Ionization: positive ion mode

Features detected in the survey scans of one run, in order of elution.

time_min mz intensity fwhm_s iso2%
11.21 561.304 1.4e1 4 -
11.21 637.199 1.1e1 7 -
11.21 130.014 9.1e0 6 -
11.22 111.521 2.6e1 19 -
11.22 487.251 2.5e1 4 -
11.22 288.634 6.1e0 4 -
11.23 184.989 2.3e1 10 -
11.23 140.995 1.6e1 5 -
11.23 100.010 1.0e1 2 -
11.24 115.969 2.7e1 22 -
11.24 117.962 1.1e1 6 -
11.25 243.891 1.2e1 4 -
11.26 537.294 1.5e1 3 -
11.26 145.936 9.7e0 8 -
11.27 101.071 1.7e1 2 -
11.27 497.315 1.4e1 4 -
11.27 137.971 6.1e0 7 -
11.27 302.985 5.1e0 4 -
11.28 159.975 9.1e0 3 -
11.28 421.168 6.1e0 4 -
11.29 334.255 2.7e1 6 -
11.29 558.158 1.2e1 6 -
11.29 102.090 1.1e1 10 -
11.29 581.273 7.1e0 4 -
11.31 139.989 2.6e1 4 -
11.31 201.017 1.7e1 6 -
11.31 101.965 5.1e0 5 -
11.31 242.897 6.1e0 4 -
11.32 412.211 1.0e1 5 -
11.32 102.032 5.2e0 3 -
11.34 115.966 2.9e1 16 -
11.34 392.189 9.1e0 2 -
11.36 144.985 7.9e0 6 -
11.37 130.968 2.6e1 22 -
11.37 100.014 1.3e1 9 -
11.37 101.509 9.1e0 8 -
11.37 145.952 1.3e1 8 -
11.37 117.962 9.1e0 6 -
11.37 142.985 7.6e0 5 -
11.38 109.022 5.1e0 6 -
11.39 130.022 5.1e0 4 -
11.40 139.991 2.9e1 5 -
11.40 469.238 2.3e1 12 -
11.40 337.167 7.1e0 3 -
11.40 240.100 5.6e0 5 -
11.41 158.004 1.2e1 7 -
11.41 632.208 1.2e1 4 -
11.41 146.976 5.1e0 4 -
11.42 487.250 4.1e1 4 -
11.42 507.280 2.1e1 4 -
11.42 184.987 2.5e1 8 -
11.42 201.010 1.9e1 10 -
11.42 505.269 1.2e1 5 -
11.42 334.248 8.1e0 4 -
11.43 102.028 9.8e0 5 -
11.45 480.306 1.5e1 4 -
11.46 143.962 3.4e1 13 -
11.46 635.209 3.2e1 10 -
11.46 182.978 2.7e1 10 -
11.46 637.202 1.3e1 8 -
11.47 507.272 2.7e1 6 -
11.47 601.273 1.2e1 5 -
11.47 562.268 8.1e0 4 -
11.47 309.221 8.1e0 6 -
11.48 128.957 2.5e1 17 -
11.48 635.201 3.0e1 3 -
11.48 633.207 2.4e1 4 -
11.48 354.273 2.4e1 7 -
11.48 261.223 2.0e1 4 -
11.48 596.325 1.3e1 8 -
11.48 581.302 1.1e1 7 -
11.48 112.967 1.0e1 8 -
11.48 102.016 9.1e0 3 -
11.48 101.510 8.1e0 6 -
11.49 487.255 3.7e1 3 -
11.49 479.303 3.4e1 3 -
11.49 497.307 1.5e1 4 -
11.49 169.981 8.1e0 4 -
11.50 111.520 2.9e1 16 -
11.50 532.359 1.9e1 7 -
11.50 117.962 1.2e1 3 -
11.51 128.954 2.9e1 16 -
11.51 102.134 6.1e0 3 -
11.51 114.076 6.1e0 5 -
11.52 184.991 2.4e1 7 -
11.52 537.304 1.9e1 3 -
11.52 137.969 9.7e0 7 -
11.53 139.989 3.6e1 9 -
11.53 529.251 1.0e1 5 -
11.54 469.242 2.0e1 4 -
11.54 101.009 7.1e0 7 -
11.55 130.010 8.1e0 6 -
11.57 158.007 1.3e1 4 -
11.57 102.088 1.2e1 5 -
11.58 353.278 4.5e1 4 -
11.59 165.983 8.1e0 5 -
11.60 201.004 1.6e1 5 -
11.60 100.011 1.4e1 3 -
11.60 334.250 1.2e1 5 -
11.60 156.981 8.1e0 4 -
